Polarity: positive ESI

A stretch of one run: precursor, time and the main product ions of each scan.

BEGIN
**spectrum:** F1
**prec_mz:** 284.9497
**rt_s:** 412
mass       norm. int.
198.1304   85.8
201.0065   65.7
206.9156   71.5
207.1403   100.0
210.9404   34.3
214.9792   34.3
216.9195   65.7
218.2618   34.3
222.9683   71.5
225.0050   60.0
225.0532   62.9
227.0533   42.9
227.1271   48.6
229.0645   37.2
229.2174   62.9
231.1357   51.5
233.1298   77.2
236.9410   68.6
238.9268   48.6
246.1405   62.9
246.8543   34.3
250.1773   82.9
250.1894   62.9
251.1976   65.7
265.1623   65.7
266.2153   65.7
271.1332   77.2
283.1275   37.2
END

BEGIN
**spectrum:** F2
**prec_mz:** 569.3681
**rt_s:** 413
mass       norm. int.
225.0543   9.5
226.9529   100.0
227.9592   12.8
232.9826   7.5
239.9027   7.7
256.9586   15.9
288.9240   7.5
294.9369   11.9
306.9045   7.5
312.7948   8.2
314.9698   7.5
323.9496   9.3
334.8145   10.2
362.9262   71.3
365.1095   9.9
371.2355   9.5
372.8894   9.3
430.8935   12.4
430.9164   15.5
434.9377   12.6
448.9211   7.7
469.7828   7.5
476.8933   7.5
521.0163   9.9
544.0145   9.7
551.7144   8.8
553.4170   8.8
566.6285   9.5
END

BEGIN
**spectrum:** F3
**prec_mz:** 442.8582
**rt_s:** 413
mass       norm. int.
218.9703   20.1
221.1616   18.6
223.1307   20.1
226.8858   30.9
226.9529   100.0
236.0206   15.0
236.9198   17.0
246.9402   19.6
246.9529   20.1
263.9373   28.9
269.8441   15.0
272.8802   16.0
280.9551   15.0
286.9343   17.5
288.9225   36.1
290.8448   15.0
304.9553   16.0
318.9406   16.0
334.8229   17.5
345.1333   15.5
347.9659   17.5
372.9861   16.0
382.8359   16.0
384.8783   15.0
395.0198   17.5
405.3302   15.5
441.2801   28.3
441.2992   46.4
END

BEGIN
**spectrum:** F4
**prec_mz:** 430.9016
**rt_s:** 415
mass       norm. int.
225.0417   6.6
225.0531   11.1
226.9527   100.0
226.9784   12.5
226.9960   6.2
227.9509   5.2
270.9845   6.8
275.2776   4.2
293.0458   6.1
294.8817   4.4
316.8635   4.0
324.9474   4.1
332.9235   7.2
360.8994   6.5
389.9818   4.6
413.3707   6.0
415.2461   5.5
END

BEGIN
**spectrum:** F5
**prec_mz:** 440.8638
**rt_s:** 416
mass       norm. int.
203.0823   12.9
204.9232   15.3
214.9792   12.5
217.1180   13.3
226.9520   21.2
226.9702   11.8
230.9193   13.3
234.9002   12.2
236.9764   15.3
239.1482   100.0
239.1521   85.9
240.1502   32.2
243.9766   12.9
251.9406   13.7
256.9511   14.5
260.8895   18.0
286.8383   12.5
286.9213   12.2
304.9405   19.6
304.9652   25.5
306.8938   37.3
312.9572   12.2
324.8328   19.6
324.9999   19.6
331.9259   18.4
381.8033   12.2
382.9260   16.5
403.8400   12.2
END

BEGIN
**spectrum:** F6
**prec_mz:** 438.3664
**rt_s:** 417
mass       norm. int.
204.9182   11.7
210.0853   4.9
213.0220   5.1
217.0468   5.3
217.0784   6.4
220.9340   5.8
232.9032   6.9
233.1158   6.1
239.1499   100.0
243.2121   4.9
258.9155   4.9
269.9875   5.1
272.9510   5.4
274.9196   4.9
300.8860   9.7
300.8988   7.9
305.1371   6.4
322.9644   7.4
324.8856   6.7
325.0192   5.1
347.3209   6.1
363.9388   9.4
364.8418   8.1
367.9889   5.4
369.9707   5.3
377.9096   11.8
396.9206   5.4
421.3416   8.7
END

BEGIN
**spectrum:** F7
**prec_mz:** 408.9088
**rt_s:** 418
mass       norm. int.
195.1221   100.0
200.9696   11.6
204.9612   16.7
208.8866   11.2
216.9228   10.9
222.8837   12.8
225.0463   11.6
226.9387   13.6
227.8844   10.9
250.1845   12.0
261.1469   11.2
266.1753   11.2
272.9359   16.7
272.9480   31.8
273.9464   27.9
273.9662   11.6
275.0136   17.1
292.8925   10.9
299.8784   14.0
311.0365   15.9
312.0696   14.3
314.9590   12.0
338.7953   10.9
339.1561   11.2
346.1180   11.6
369.2379   12.0
394.9012   10.9
407.1382   10.9
END

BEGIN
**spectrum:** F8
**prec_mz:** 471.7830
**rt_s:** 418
mass       norm. int.
198.9500   16.3
200.9533   100.0
201.0110   27.6
201.8657   18.7
208.8800   22.2
208.8933   16.7
226.9605   47.8
242.9329   16.3
258.9672   15.3
280.9398   15.3
294.9182   79.8
305.9136   22.2
308.9164   16.3
325.1682   16.3
346.9045   17.7
347.2524   18.2
357.9299   25.1
365.3127   17.2
370.9165   15.8
373.8380   16.7
380.8679   21.7
390.1034   16.3
413.2606   23.6
415.2648   18.7
433.0003   16.3
469.3151   20.7
469.3302   21.2
469.3615   20.7
END

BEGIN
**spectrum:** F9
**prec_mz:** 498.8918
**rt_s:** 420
mass       norm. int.
200.9501   4.5
225.0572   11.3
226.9515   100.0
226.9760   10.3
226.9920   6.8
242.9184   4.4
283.1776   18.7
304.9066   4.9
322.9526   4.6
360.9280   5.4
361.0320   4.8
362.9291   6.5
454.7881   4.9
END

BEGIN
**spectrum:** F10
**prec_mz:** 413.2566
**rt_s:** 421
mass       norm. int.
201.0912   60.4
222.0504   58.5
226.9679   54.7
227.1801   62.3
229.0019   56.6
236.0888   64.1
253.1959   86.8
268.8995   54.7
275.9130   64.1
278.8909   88.7
278.9292   60.4
288.1855   73.6
296.8935   52.8
296.9647   100.0
301.1413   98.1
307.1540   54.7
311.9128   54.7
316.8744   64.1
325.8587   60.4
328.9138   54.7
331.2137   52.8
331.9133   73.6
338.1250   67.9
340.8525   60.4
344.1387   54.7
344.9457   64.1
346.8817   100.0
368.9850   58.5
END

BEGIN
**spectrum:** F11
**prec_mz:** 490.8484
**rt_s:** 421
mass       norm. int.
198.9565   41.9
204.1329   17.3
216.0872   16.2
216.9238   50.8
218.9222   22.5
226.9527   86.9
242.9806   15.7
274.9462   34.5
284.9581   22.5
288.9206   100.0
288.9526   17.3
292.9318   15.7
301.9926   16.2
304.9687   27.8
311.9615   16.2
321.8203   17.8
331.9287   17.3
384.0559   17.8
397.8208   15.7
397.9460   18.8
422.8724   40.8
422.8900   27.8
424.9097   22.0
425.1461   16.2
431.8046   16.2
440.0493   18.3
443.8672   19.9
464.0062   19.4
END

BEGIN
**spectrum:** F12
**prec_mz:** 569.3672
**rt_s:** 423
mass       norm. int.
198.9603   23.9
216.9228   22.1
226.9499   100.0
226.9775   11.2
232.8994   18.5
242.9198   14.7
254.9756   16.0
260.9689   14.5
288.9279   13.2
294.9413   29.4
300.8909   16.7
308.9214   16.0
327.2207   14.5
336.7975   13.2
359.2234   9.9
361.0244   10.4
362.9255   22.1
363.8465   15.7
363.9336   12.4
371.2375   36.3
378.9014   12.7
381.8062   19.8
410.9043   13.5
424.9008   17.3
430.9164   19.0
489.8111   12.9
499.8369   11.4
566.3696   11.7
END

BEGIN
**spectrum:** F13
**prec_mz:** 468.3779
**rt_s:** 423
mass       norm. int.
197.9236   19.5
224.9912   19.5
226.9502   49.0
229.2128   22.6
243.2312   20.1
245.1209   26.4
246.9457   20.1
250.9769   19.5
254.8623   21.4
254.8930   27.1
262.9244   68.6
266.8951   28.9
272.9688   18.2
276.9234   18.9
283.0637   18.9
283.1766   100.0
331.9747   20.8
351.8172   21.4
366.8562   18.2
397.0060   19.5
402.9176   20.1
421.0056   18.2
423.8088   18.9
439.8920   20.8
440.0076   22.6
440.8460   20.1
449.3753   19.5
451.3537   18.2
END

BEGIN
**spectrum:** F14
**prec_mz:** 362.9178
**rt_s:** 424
mass       norm. int.
204.9539   13.2
216.9093   17.4
217.2025   20.4
225.0534   31.1
226.9509   100.0
226.9956   16.2
244.9220   21.0
245.1209   13.8
246.9890   14.4
253.9150   15.0
263.9050   18.0
266.9126   16.2
280.9038   15.0
292.8925   13.8
292.9476   15.6
295.9657   13.8
296.9778   15.6
303.2335   16.2
305.0997   18.6
311.0051   18.0
317.8780   15.6
321.1561   14.4
323.9879   13.8
333.9216   18.6
334.8565   15.6
341.9272   13.8
360.3602   23.4
361.2397   18.0
END

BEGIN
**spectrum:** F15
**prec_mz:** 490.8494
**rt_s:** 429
mass       norm. int.
198.9602   24.6
204.0892   16.0
220.8794   19.8
225.0463   16.0
226.9518   17.1
227.9514   16.0
248.1476   15.5
269.9523   15.5
284.9637   22.5
288.9250   100.0
306.9930   20.3
313.1820   15.5
313.9519   17.7
322.9472   30.5
327.0201   26.7
360.9139   15.5
361.9354   16.6
369.9384   16.6
412.1823   16.0
423.8120   21.4
440.0503   24.6
444.8632   18.7
444.9840   24.1
448.8044   16.0
453.3658   20.3
453.7864   16.0
475.3134   16.6
475.3401   16.0
END

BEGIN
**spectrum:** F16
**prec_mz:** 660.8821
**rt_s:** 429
mass       norm. int.
199.1552   14.2
216.9183   14.2
226.9507   100.0
236.9244   24.0
248.8908   14.7
250.9373   16.4
266.0455   14.2
294.9159   16.0
298.9650   15.6
310.8269   20.0
313.7349   15.1
340.9034   23.6
356.9028   29.8
361.9945   17.3
383.2158   15.6
390.8748   18.2
398.8332   16.4
408.0901   17.3
430.9086   16.0
436.8458   14.7
439.2088   18.2
471.8721   17.8
498.9120   17.8
514.9091   16.0
538.8918   21.8
546.9688   16.9
624.9407   14.7
627.7182   15.1
END

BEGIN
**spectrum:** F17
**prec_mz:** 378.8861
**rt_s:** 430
mass       norm. int.
195.1194   100.0
200.8633   25.7
205.0964   25.7
208.8811   86.2
211.2028   26.6
213.0131   25.7
220.9363   27.5
223.0186   32.1
225.0555   25.7
226.8964   47.7
232.0722   47.7
232.8588   25.7
242.9235   70.7
250.0862   67.9
251.0472   44.0
254.8854   46.8
264.9281   25.7
267.1102   31.2
284.1690   25.7
284.7809   25.7
295.9277   48.6
296.9340   44.9
319.9611   49.5
321.9439   25.7
330.9324   24.8
337.9793   89.0
351.0108   26.6
363.3054   25.7
END

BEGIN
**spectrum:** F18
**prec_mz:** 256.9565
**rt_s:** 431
mass       norm. int.
195.0077   94.1
195.0333   76.4
195.1253   100.0
195.1766   64.7
197.0889   64.7
210.1230   79.4
212.1025   70.5
213.0578   79.4
219.1447   41.1
220.2452   58.8
223.1306   79.4
225.7381   38.2
237.0636   88.2
239.1683   47.0
242.2510   55.9
255.0554   61.8
END

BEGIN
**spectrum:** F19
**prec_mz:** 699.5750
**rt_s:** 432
mass       norm. int.
198.9631   21.0
200.9528   13.9
216.9237   9.2
226.9508   100.0
226.9907   18.6
288.9230   40.4
294.9178   15.2
302.8844   8.7
323.9713   9.2
337.2727   9.2
352.8286   10.0
362.8956   14.2
362.9146   16.5
386.1828   9.7
393.8221   9.2
398.8525   14.2
429.9001   11.3
430.9023   14.2
430.9359   18.9
430.9878   22.8
478.9514   8.9
482.8555   8.7
492.8806   11.3
512.9541   10.8
533.9578   12.9
565.0043   9.2
586.8878   11.0
602.7758   9.7
END

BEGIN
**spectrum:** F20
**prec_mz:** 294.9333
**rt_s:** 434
mass       norm. int.
194.9991   8.1
196.9213   11.0
198.0464   9.9
203.0725   20.2
207.9342   12.9
209.0969   10.7
213.7600   4.8
214.8737   5.1
219.1311   10.3
221.1142   15.4
224.9614   6.6
225.0463   16.5
226.0970   11.0
226.8688   4.0
226.9523   100.0
226.9818   6.2
227.0533   7.7
236.9034   8.1
249.1324   8.5
251.1685   8.8
253.9126   9.9
263.0478   7.7
291.9188   8.8
293.0157   4.4
293.1074   10.7
END

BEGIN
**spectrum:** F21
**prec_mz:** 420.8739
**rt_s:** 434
mass       norm. int.
203.0779   23.0
204.9572   49.2
211.2006   21.4
216.1727   25.4
216.9133   42.8
216.9374   54.8
218.9208   39.7
220.9305   58.0
221.1207   21.4
226.9486   100.0
247.1647   24.6
247.9327   38.9
254.9796   21.4
256.9732   23.8
265.8607   21.4
284.0529   23.0
284.8518   27.0
284.9489   25.4
300.9215   22.2
308.9944   25.4
322.9692   23.0
323.9576   29.4
323.9741   27.8
336.9330   34.1
344.9855   26.2
359.9579   23.8
383.1079   25.4
419.2391   42.8
END

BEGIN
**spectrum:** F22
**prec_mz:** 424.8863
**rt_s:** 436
mass       norm. int.
197.1254   7.4
203.0714   6.7
216.9160   8.2
220.9361   65.5
220.9659   8.4
239.1495   38.4
239.1831   13.0
239.2274   6.7
240.1470   7.4
245.1186   100.0
245.1499   11.7
246.1267   11.3
248.8981   6.7
249.9570   6.7
288.9218   57.6
288.9604   7.2
304.9090   11.3
314.0089   7.9
327.8985   8.6
331.9245   10.6
336.3203   8.9
355.0128   9.6
356.9114   10.1
357.1546   11.0
365.1635   9.8
395.8631   7.2
400.8278   7.0
423.1990   7.7
END

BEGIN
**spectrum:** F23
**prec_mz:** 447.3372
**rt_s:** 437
mass       norm. int.
198.9587   21.9
204.0652   26.8
210.1563   22.8
211.1227   24.4
216.9476   22.8
226.9500   100.0
227.1594   24.4
236.9092   41.5
242.9235   58.5
243.0641   23.6
244.9220   23.6
246.1862   23.6
247.9788   33.3
262.9187   28.5
271.2719   21.1
290.9232   26.8
295.1263   21.9
301.1367   22.8
301.8756   21.1
305.9640   21.9
320.8983   21.9
331.9357   22.8
363.8250   39.0
381.0858   22.8
397.0670   23.6
407.6512   21.9
439.8984   25.2
445.1859   35.0
END

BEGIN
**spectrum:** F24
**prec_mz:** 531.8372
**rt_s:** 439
mass       norm. int.
194.9350   27.2
198.9543   25.7
200.9524   35.4
220.9365   20.4
225.0506   31.5
226.9500   64.1
232.9102   21.4
262.9179   29.6
270.9445   26.2
278.8974   24.3
286.9375   24.8
288.9295   20.9
329.2117   31.5
336.8027   30.1
343.8101   23.8
361.0264   28.1
381.7923   47.6
423.9596   18.4
424.8905   32.0
426.8189   18.4
453.7764   45.6
457.8035   20.4
459.7720   29.1
465.2200   31.1
471.7916   100.0
471.8137   70.4
473.8061   24.3
489.8106   92.2
END

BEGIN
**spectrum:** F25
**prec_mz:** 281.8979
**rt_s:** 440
mass       norm. int.
196.9234   6.6
197.1319   6.6
201.0425   17.8
201.0564   10.2
202.0485   21.7
207.0830   8.9
213.9368   7.6
219.0654   8.6
220.0612   7.6
221.0638   6.9
221.1890   12.2
225.0555   9.2
225.0762   8.2
229.0181   11.5
237.1249   7.2
241.1277   8.9
250.1825   39.8
250.2039   9.2
254.9772   10.5
262.1919   6.6
263.1421   9.5
264.0841   9.5
278.1245   8.9
279.0903   7.6
280.0983   100.0
280.1177   17.8
280.1424   7.2
280.2295   7.6
END

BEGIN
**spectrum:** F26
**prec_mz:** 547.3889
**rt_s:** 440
mass       norm. int.
225.0515   5.5
226.9507   14.2
272.9435   4.8
305.1394   100.0
305.1706   6.7
306.1420   9.7
307.1447   5.7
308.8062   4.7
323.1482   15.1
324.1541   4.6
336.8099   4.3
426.7953   5.2
434.8394   4.3
END

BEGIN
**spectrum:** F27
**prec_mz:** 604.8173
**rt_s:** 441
mass       norm. int.
194.9400   17.3
198.9284   13.7
198.9567   22.1
200.9570   43.4
215.1341   13.3
218.9182   12.9
220.9295   20.9
225.0543   14.1
226.9520   100.0
244.9281   18.1
294.9238   16.9
294.9358   18.9
309.2778   18.9
329.3220   12.9
381.7957   14.9
382.9438   13.3
383.2434   13.7
391.2290   12.9
392.9319   25.3
404.9020   16.9
408.8654   14.5
426.7953   18.5
433.9565   12.9
458.8547   13.3
472.9087   20.1
518.9464   12.9
558.8455   16.1
599.9616   16.5
END

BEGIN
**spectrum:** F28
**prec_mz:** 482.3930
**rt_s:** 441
mass       norm. int.
203.0718   20.5
215.1790   12.2
226.9469   36.1
248.8788   12.2
265.1624   12.5
277.9075   13.7
278.9318   12.5
280.8859   23.6
280.8993   16.3
283.1690   100.0
283.1956   31.9
283.2001   23.6
284.9602   16.7
286.9369   12.5
288.9210   20.2
289.9319   12.2
291.0694   15.2
303.1429   12.2
344.8092   11.8
346.8874   16.3
368.9409   12.5
385.9422   12.5
387.9839   16.7
398.8949   15.6
407.7990   14.1
426.9819   12.9
458.2452   12.5
465.3723   19.8
END

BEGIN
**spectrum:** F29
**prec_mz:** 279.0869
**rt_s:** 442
mass       norm. int.
195.1039   8.3
196.0008   9.9
201.0478   100.0
201.0716   9.1
202.0213   5.7
202.0496   8.7
202.9994   6.8
203.0256   7.2
203.0747   18.6
205.1008   10.2
209.1035   9.9
210.9782   10.2
219.0528   84.5
220.0385   6.1
220.0567   12.1
220.9386   7.6
222.1279   9.9
223.0300   9.1
235.0903   10.2
236.0324   7.2
237.9719   10.6
239.1162   9.5
247.1142   5.7
252.1812   9.9
262.0630   4.9
275.0491   5.3
276.8801   7.6
277.1744   14.4
END

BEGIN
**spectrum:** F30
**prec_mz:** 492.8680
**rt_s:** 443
mass       norm. int.
198.9517   16.6
198.9592   16.6
220.9332   33.6
220.9556   18.0
225.0509   17.7
226.9499   22.5
232.9873   10.4
243.1572   13.5
256.9953   10.4
262.8045   11.8
264.9156   9.7
267.0777   11.4
278.9727   10.0
288.9272   100.0
288.9721   10.7
289.9291   11.4
290.8657   15.9
290.9923   11.8
306.9133   14.9
329.9251   10.4
339.2802   10.7
358.9026   12.5
358.9276   11.8
380.9214   10.0
381.7973   10.0
426.7874   18.3
478.8040   10.4
491.2997   15.2
END

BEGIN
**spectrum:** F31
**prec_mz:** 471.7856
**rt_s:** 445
mass       norm. int.
197.1233   16.6
200.9553   100.0
208.8772   40.8
213.8853   14.5
226.8952   23.4
226.9566   24.7
250.8937   16.6
254.8951   15.7
256.8923   13.6
257.2555   13.2
261.2410   15.3
266.9072   15.7
268.9347   13.2
283.1765   12.8
285.8132   25.5
288.9080   15.3
291.2314   12.8
294.9258   78.7
302.0645   12.8
314.8150   13.2
327.8126   14.9
335.8068   14.5
336.9226   25.1
355.8832   17.4
377.3209   13.2
404.9143   16.2
413.2665   17.9
469.3312   44.3
END

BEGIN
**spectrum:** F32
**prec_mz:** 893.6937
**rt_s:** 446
mass       norm. int.
196.9750   11.7
198.9608   23.8
226.9520   100.0
227.9538   15.8
228.9324   10.4
242.9193   12.1
284.9527   17.1
288.9265   27.5
294.9462   13.4
303.2442   10.4
361.2310   11.4
370.8959   12.1
417.8695   16.1
427.0420   10.7
444.0435   10.7
465.2285   13.8
484.8528   14.4
490.8707   11.1
569.3799   18.4
575.4972   18.8
578.9896   11.7
602.8033   13.4
625.6757   11.4
685.5913   12.1
754.8852   11.1
792.1223   11.7
805.6735   11.1
851.9606   13.4
END

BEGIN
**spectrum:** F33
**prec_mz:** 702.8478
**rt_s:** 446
mass       norm. int.
198.9704   16.6
216.9134   7.8
218.9454   7.0
226.9533   100.0
226.9782   9.2
242.9366   11.2
256.9717   12.3
300.8950   7.0
301.2126   10.0
306.8884   7.2
316.8663   8.2
334.9140   8.0
362.9251   13.1
376.8868   7.4
376.9047   11.5
415.7329   8.2
430.9126   63.2
478.8503   7.8
498.8766   8.8
498.8939   10.0
515.7501   7.2
566.8963   12.7
568.9041   12.3
574.8862   7.8
619.4135   7.2
633.0706   9.4
636.9052   8.2
639.7878   7.4
END

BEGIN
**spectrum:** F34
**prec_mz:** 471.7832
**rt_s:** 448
mass       norm. int.
198.9590   13.0
200.9515   100.0
202.9057   10.3
218.9295   11.0
219.8750   10.3
226.9540   53.8
236.8774   11.3
237.0070   10.3
246.9395   14.3
248.9271   13.6
268.9002   24.3
269.1079   10.6
288.9248   22.6
294.9291   13.0
306.9260   10.0
317.7034   12.0
325.0054   14.0
331.9586   11.3
336.9305   37.5
362.7047   10.3
363.1479   11.3
402.9003   14.3
407.1290   11.6
413.2699   27.2
430.8052   10.6
453.3398   16.9
469.3225   23.9
469.3391   22.6
END

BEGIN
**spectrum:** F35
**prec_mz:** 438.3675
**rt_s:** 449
mass       norm. int.
202.9602   9.8
210.1852   10.4
216.9193   11.4
226.9541   13.6
232.8957   15.0
232.9135   13.1
236.9069   11.7
239.1481   100.0
239.1706   15.8
240.1542   15.5
242.8780   8.7
270.9492   8.7
288.9526   8.4
292.2301   8.7
300.8983   27.0
301.2202   11.4
304.8957   11.4
304.9580   14.7
306.1461   14.7
322.8797   15.8
335.2236   9.8
344.9919   12.8
363.9292   13.6
369.1086   8.7
371.1621   17.2
372.1765   8.7
383.9420   8.7
385.2635   9.5
END

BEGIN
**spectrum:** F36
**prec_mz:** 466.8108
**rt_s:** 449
mass       norm. int.
195.1200   38.1
197.0953   27.0
197.9818   25.4
203.0710   48.4
218.9159   27.0
219.0836   23.0
220.9363   23.8
226.9628   42.1
239.1541   24.6
245.1233   23.8
262.9177   42.1
262.9882   25.4
272.8727   27.0
283.1764   100.0
283.1917   61.1
284.1755   42.8
284.9929   23.0
300.9361   36.5
304.8404   29.4
329.9446   23.0
331.0020   23.8
331.9189   35.7
334.9210   24.6
370.9991   23.8
382.2701   27.0
405.0526   54.0
418.3088   24.6
448.2274   25.4
END

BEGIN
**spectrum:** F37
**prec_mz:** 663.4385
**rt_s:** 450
mass       norm. int.
198.9557   20.3
226.9487   100.0
240.0735   16.3
327.1837   13.8
331.9263   16.7
340.9966   15.0
346.8703   13.4
348.9362   18.3
349.2607   16.7
362.8621   17.5
362.9350   28.9
363.9272   13.8
384.8333   15.4
390.8482   21.1
431.8845   18.7
439.2070   20.3
440.1971   15.9
471.9053   18.3
513.9833   20.3
529.8258   13.8
530.7954   17.1
530.8087   19.1
556.7928   14.6
568.9702   15.0
589.7468   16.3
594.8880   13.4
657.6248   13.8
657.9938   14.2
END

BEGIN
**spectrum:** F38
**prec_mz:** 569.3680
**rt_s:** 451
mass       norm. int.
200.9572   17.0
220.9284   18.1
226.9504   100.0
226.9690   16.7
227.9617   12.6
254.9014   13.5
267.9297   16.1
270.9529   18.1
288.9165   25.6
294.9373   37.1
298.9597   13.8
338.9489   11.8
362.9218   20.4
368.9045   25.0
371.2203   23.3
371.2333   12.1
372.2339   16.7
430.8477   11.8
430.9161   18.1
436.8685   20.1
454.8850   15.5
454.9344   12.9
465.8363   12.6
471.7969   22.4
487.8111   12.9
489.7981   12.4
543.9957   14.1
567.8439   16.7
END

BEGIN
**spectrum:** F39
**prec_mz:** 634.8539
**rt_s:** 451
mass       norm. int.
194.9350   6.9
218.8661   6.2
218.9250   6.4
225.0540   8.8
226.9531   100.0
226.9749   11.5
227.9576   7.1
284.9636   14.8
288.9110   9.5
295.9605   8.9
332.9053   8.2
336.7971   8.4
346.8689   7.1
353.0213   9.5
362.9211   36.3
415.0216   6.2
426.8952   7.1
430.8434   7.5
430.9136   26.1
431.9167   7.8
452.8478   6.2
455.8984   12.6
460.9228   7.7
498.9101   20.4
518.8732   10.2
566.8734   6.8
566.9186   6.6
572.9352   7.8
END

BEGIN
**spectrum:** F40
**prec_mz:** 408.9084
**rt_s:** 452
mass       norm. int.
194.9543   14.2
195.1258   100.0
196.1249   40.7
198.9565   29.4
201.0282   14.7
203.0780   14.2
204.9561   15.7
225.0509   15.2
226.9551   25.5
229.0598   14.7
231.1032   14.7
236.9246   18.6
246.9073   14.2
263.2713   14.2
272.9915   15.2
276.8724   14.7
281.8899   33.3
294.8729   25.0
306.8965   16.7
306.9394   15.2
321.2027   15.2
340.8610   15.7
342.8705   21.6
343.1314   18.1
370.8694   15.7
379.0221   24.5
381.9337   25.5
407.3602   20.6
END

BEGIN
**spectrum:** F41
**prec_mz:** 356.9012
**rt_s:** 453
mass       norm. int.
196.1595   11.2
214.1361   10.5
218.9929   10.1
220.9338   100.0
223.2061   13.6
238.9411   10.8
240.9827   9.1
252.2323   9.1
253.1083   10.1
257.1573   10.8
270.9593   9.4
279.0903   9.4
282.1342   9.4
288.9235   41.6
289.9120   9.1
289.9231   9.4
290.9206   10.1
292.9030   11.9
297.1520   11.5
297.2972   9.4
316.0575   9.8
322.3148   9.4
323.0435   9.4
323.8942   11.5
324.3407   10.1
338.3314   24.5
339.3253   9.8
340.0729   9.4
END

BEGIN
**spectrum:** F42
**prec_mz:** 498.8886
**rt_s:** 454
mass       norm. int.
225.0522   10.1
225.0637   5.2
226.9508   100.0
257.2464   4.4
283.1775   20.6
294.9402   5.0
331.9230   4.4
362.8634   8.1
362.9203   5.7
435.2649   4.5
END

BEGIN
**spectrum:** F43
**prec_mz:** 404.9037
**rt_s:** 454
mass       norm. int.
195.1212   12.7
200.9548   100.0
203.9515   12.7
206.1545   15.1
220.9320   37.7
220.9462   12.7
222.9958   12.3
223.1352   12.3
225.0486   17.0
245.9766   12.7
250.0829   11.8
266.9951   13.7
269.1330   17.9
270.8510   13.7
273.1357   13.7
279.2412   12.7
287.0303   13.2
303.9537   14.6
319.8763   13.2
348.0117   12.7
348.9118   12.3
362.2762   13.7
376.9017   16.5
379.0087   14.6
386.2972   12.3
389.3057   12.3
391.2926   14.6
396.1982   17.0
END

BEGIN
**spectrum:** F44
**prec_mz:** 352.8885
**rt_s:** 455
mass       norm. int.
204.9561   18.1
208.8845   19.4
216.9196   31.2
218.9193   29.2
219.9113   18.8
219.9772   20.1
225.0555   20.1
226.8941   20.8
246.1274   34.7
247.2393   22.9
251.8653   18.8
254.9787   34.7
255.0016   18.8
255.9779   20.8
258.8678   29.2
267.8989   27.1
272.8525   19.4
285.9395   19.4
291.9267   21.5
292.9659   21.5
294.9291   18.8
307.8559   25.0
323.1673   19.4
335.2769   20.8
337.2137   23.6
337.9281   18.8
338.3415   100.0
351.0682   22.9
END

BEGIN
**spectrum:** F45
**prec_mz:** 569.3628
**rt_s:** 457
mass       norm. int.
198.9572   18.6
200.9458   15.0
225.0538   15.9
226.9530   100.0
226.9739   18.3
360.9442   10.9
362.9238   54.9
363.1245   15.6
363.9292   27.4
368.9379   12.7
371.2261   45.4
371.2387   63.7
376.9224   16.8
378.8910   18.3
427.8046   17.7
430.9071   28.0
456.8974   13.3
457.8797   15.3
471.7879   13.6
471.7953   21.2
471.8000   13.0
472.8819   13.9
478.8845   12.7
480.8697   10.6
489.7793   15.6
489.7950   20.1
569.3641   43.4
569.3691   43.7
END

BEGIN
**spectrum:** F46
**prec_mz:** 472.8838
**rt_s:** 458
mass       norm. int.
195.0996   6.6
198.9544   8.4
200.9520   100.0
208.8832   15.2
226.9500   30.2
230.9706   6.6
236.9929   7.3
240.1527   7.1
254.8868   7.1
254.9406   7.1
266.8676   6.8
270.9795   7.7
288.9058   11.0
288.9192   10.6
294.9148   19.2
294.9366   15.9
308.9003   7.5
336.9102   7.3
346.0839   6.6
346.9815   7.1
350.1625   6.6
400.8922   6.8
407.0164   11.0
427.8900   10.6
428.8249   7.3
435.1851   7.1
437.2985   7.1
444.2693   7.1
END

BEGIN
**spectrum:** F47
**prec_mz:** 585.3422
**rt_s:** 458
mass       norm. int.
200.9458   18.6
200.9559   25.6
204.9123   12.5
225.0475   17.3
226.9520   100.0
226.9656   12.8
226.9763   14.1
242.9138   16.3
243.0461   13.5
245.0898   11.2
246.9435   25.0
254.9830   14.7
267.9290   24.7
286.9162   17.3
288.9240   15.1
312.8333   11.2
362.9216   22.8
371.2308   34.0
378.8866   12.5
379.0088   12.5
379.9119   12.5
380.8497   11.9
382.9252   22.8
420.8748   13.5
426.8839   15.4
450.8980   16.3
497.0107   11.9
585.3350   14.4
END

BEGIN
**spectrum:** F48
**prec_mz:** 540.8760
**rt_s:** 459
mass       norm. int.
200.9549   86.1
200.9680   18.6
203.8815   11.4
225.0461   16.1
226.9509   100.0
254.9014   11.1
268.8925   18.2
268.9749   12.1
270.8737   11.8
270.9896   12.1
316.8718   12.5
327.1968   37.9
327.2483   20.0
336.9228   83.9
337.9661   17.1
362.9098   15.4
380.4286   11.4
404.9159   37.9
418.8005   11.4
430.9118   21.8
437.8279   17.9
454.7826   24.3
467.7877   12.5
479.8665   14.3
485.8090   16.1
520.9144   15.4
525.3722   12.9
538.6265   13.2
END

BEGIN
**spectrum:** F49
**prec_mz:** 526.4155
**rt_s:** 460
mass       norm. int.
198.9565   53.6
212.9729   9.9
214.9007   10.8
225.0543   15.9
226.9475   59.6
226.9734   9.9
226.9855   9.9
246.9506   9.9
248.8729   14.1
254.8992   15.0
311.2455   9.6
316.8636   9.6
327.2029   100.0
327.2280   16.2
329.1526   11.4
330.9631   10.8
332.0054   11.1
364.2105   10.2
388.8286   10.2
406.2276   10.5
410.3694   11.1
432.8834   14.4
457.0852   11.7
469.3335   18.9
472.8237   10.2
477.8265   9.6
507.4059   9.9
509.3926   18.3
END

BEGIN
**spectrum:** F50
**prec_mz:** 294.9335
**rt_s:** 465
mass       norm. int.
200.9957   10.7
203.0387   9.6
203.0758   10.1
203.0976   16.9
208.8867   19.7
215.0017   10.1
219.0972   21.9
221.1230   16.9
224.2388   17.4
225.0513   29.2
226.0529   30.3
226.9532   100.0
226.9772   14.6
227.9607   10.1
229.0019   11.2
233.7731   10.7
234.9377   10.1
237.2192   14.6
241.9723   16.3
252.9427   11.2
253.1424   11.2
254.8843   11.8
261.1915   16.9
262.9932   13.5
264.0966   19.7
277.2598   18.5
283.0168   18.5
293.2058   30.3
END

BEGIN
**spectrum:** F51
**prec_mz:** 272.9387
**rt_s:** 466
mass       norm. int.
198.9349   8.9
201.0912   22.8
201.9409   17.9
202.9035   19.5
203.1325   23.6
205.9611   23.6
211.1695   23.6
213.9189   26.0
219.0587   20.3
219.1720   19.5
219.2105   15.4
223.1284   22.8
225.0484   54.5
226.1224   8.1
230.2174   8.9
232.9359   11.4
235.2053   26.0
236.8822   28.5
237.1555   18.7
239.1588   21.1
255.1777   49.6
255.8065   8.1
256.2665   100.0
258.2755   7.3
270.9568   21.9
271.1937   30.9
271.3274   22.8
END
